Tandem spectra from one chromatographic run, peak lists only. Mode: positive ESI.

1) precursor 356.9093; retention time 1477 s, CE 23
336.7750=1000;164.0589=920

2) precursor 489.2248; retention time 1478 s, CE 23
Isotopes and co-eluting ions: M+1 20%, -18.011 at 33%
489.2249=1000;52.8988=78;178.0869=76;463.8159=75;227.2615=73;348.8034=70;373.0959=70;315.0626=68;126.1105=63

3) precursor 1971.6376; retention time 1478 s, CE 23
1488.4230=1000;160.8289=879;1948.6018=844;1897.5040=837;660.8118=796;1098.9567=778;255.8223=750;158.6241=735

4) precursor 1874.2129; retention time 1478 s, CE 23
1155.5613=1000;1661.6632=972;520.1738=894;872.0167=881;686.3645=815;173.8367=801;334.2679=764;164.3149=720

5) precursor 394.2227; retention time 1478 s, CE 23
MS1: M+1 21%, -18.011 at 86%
104.1378=1000;276.0675=973;123.9920=965;275.2564=958;230.8763=946;222.2767=911;68.0640=836

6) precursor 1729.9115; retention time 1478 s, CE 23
1439.8641=1000;480.8512=917;374.2704=901;281.5468=815;379.0551=812

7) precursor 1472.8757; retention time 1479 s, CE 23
955.1841=1000;356.0758=987;408.8928=955;413.3788=922;260.9908=917;465.1553=911;262.8312=885;322.9536=805

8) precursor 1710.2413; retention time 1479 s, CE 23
420.6060=1000;744.2440=969;928.2576=916;578.8122=890;205.6135=867;563.7594=841;312.9222=824;593.5842=772;211.1976=769

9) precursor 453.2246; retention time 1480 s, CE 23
453.2249=1000;66.2478=729;282.0470=701;82.7361=670;50.0622=652;100.8247=617;279.4849=605;126.2528=578;124.5649=544

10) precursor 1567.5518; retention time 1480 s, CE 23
1200.9296=1000;494.9478=927;183.2864=896;624.2123=874;1467.8962=874;1433.2908=865;196.0665=803;632.0032=794;191.3599=787

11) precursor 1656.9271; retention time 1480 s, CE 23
155.1195=1000;1566.3303=917;720.5077=902;750.6412=867;448.9811=856;840.8601=824;374.6002=823;1003.4557=792;1416.4995=791;570.3597=781

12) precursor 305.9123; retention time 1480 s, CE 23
226.8978=1000;118.6831=862;76.7010=860;51.6662=767;56.7996=752;54.9095=730

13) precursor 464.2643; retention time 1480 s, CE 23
81.0551=1000;102.9567=936;84.9273=902;186.1628=894;270.1575=834;102.8557=798;430.2853=791

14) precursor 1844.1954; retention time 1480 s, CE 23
702.5298=1000;837.7700=941;263.8743=925;200.0621=916;965.9723=879;1093.8884=877;374.0972=701;226.8298=688

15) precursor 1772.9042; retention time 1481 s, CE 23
192.3544=1000;1393.0496=901;202.0659=890;718.8412=885

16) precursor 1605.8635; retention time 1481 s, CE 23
992.6264=1000;454.5887=978;153.3509=975;884.4237=938;177.3039=907

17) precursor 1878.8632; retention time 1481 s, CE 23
1764.0923=1000;300.8605=990;191.6629=987;935.1196=936;1157.7025=918;294.9406=905;201.2127=896;572.3949=888;595.0197=878;277.5683=842

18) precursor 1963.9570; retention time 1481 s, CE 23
826.5905=1000;349.6894=948;301.8749=903;1777.9032=857;156.0170=849;1026.2395=845;187.9400=811;182.5096=799

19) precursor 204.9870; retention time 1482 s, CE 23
204.9870=1000;122.9161=144;68.9925=139;83.0956=127;66.9989=127;54.9639=118;99.0926=116;51.0281=110;90.8858=109

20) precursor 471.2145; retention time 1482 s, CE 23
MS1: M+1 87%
471.2140=1000;228.9351=322;69.8772=256;223.1990=245;186.9759=240;381.1815=234;117.0003=226

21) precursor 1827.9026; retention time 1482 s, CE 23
744.5394=1000;1623.9399=861;1111.1290=838;892.2117=817;573.4814=747;159.1096=726

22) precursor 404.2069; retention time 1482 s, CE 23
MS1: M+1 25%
147.1386=1000;65.0707=763;215.1015=751;291.7277=710;216.0557=680;133.8351=665;213.8669=656

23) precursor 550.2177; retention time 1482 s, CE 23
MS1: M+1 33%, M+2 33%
154.0336=1000;506.9980=936;370.6640=830;256.1371=821;99.1227=799;393.0226=788;163.8848=788

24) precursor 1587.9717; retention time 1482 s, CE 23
899.2786=1000;297.4087=939;681.0544=927;484.5269=924;213.2034=886;493.8097=875;994.3029=854;830.2450=841;235.8133=822;158.4418=807

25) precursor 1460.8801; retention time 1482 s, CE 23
955.9976=1000;422.8559=778;551.8661=740;324.6932=719;1036.2040=713;473.5623=686;269.9767=674

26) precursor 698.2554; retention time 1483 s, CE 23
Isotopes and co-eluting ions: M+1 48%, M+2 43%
295.1030=1000;225.0427=867;369.1225=864;239.0954=652;76.9409=592;575.2084=561;88.9782=535;448.8146=444

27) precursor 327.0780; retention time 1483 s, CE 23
327.0789=1000;104.0537=300;208.1874=291;124.8592=272;68.0393=270;139.0359=258;286.2103=256

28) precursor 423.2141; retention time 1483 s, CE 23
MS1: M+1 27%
423.2141=1000;158.0536=100;192.1260=97;151.1207=83

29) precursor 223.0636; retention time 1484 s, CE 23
223.0639=1000;130.8589=202;207.0339=184;192.9850=170;63.9994=163;120.0980=162;130.0513=150;61.0938=142

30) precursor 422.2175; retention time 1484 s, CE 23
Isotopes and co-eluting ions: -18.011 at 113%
321.7847=1000;64.8867=930;156.9192=849;61.9373=813;236.0112=794;71.9464=792;64.9489=779;69.1021=739

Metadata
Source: Homo sapiens
Mass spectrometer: Thermo Orbitrap Exploris 240
Preparation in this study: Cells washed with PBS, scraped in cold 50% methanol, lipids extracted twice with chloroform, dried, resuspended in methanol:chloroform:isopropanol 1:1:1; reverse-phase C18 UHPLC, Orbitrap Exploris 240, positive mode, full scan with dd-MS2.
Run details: treatment: mock infection; strain: HFF-hTERT fibroblasts; time: 24 hours post infection; material: cultured fibroblast cells; infection status: Uninfected
Title: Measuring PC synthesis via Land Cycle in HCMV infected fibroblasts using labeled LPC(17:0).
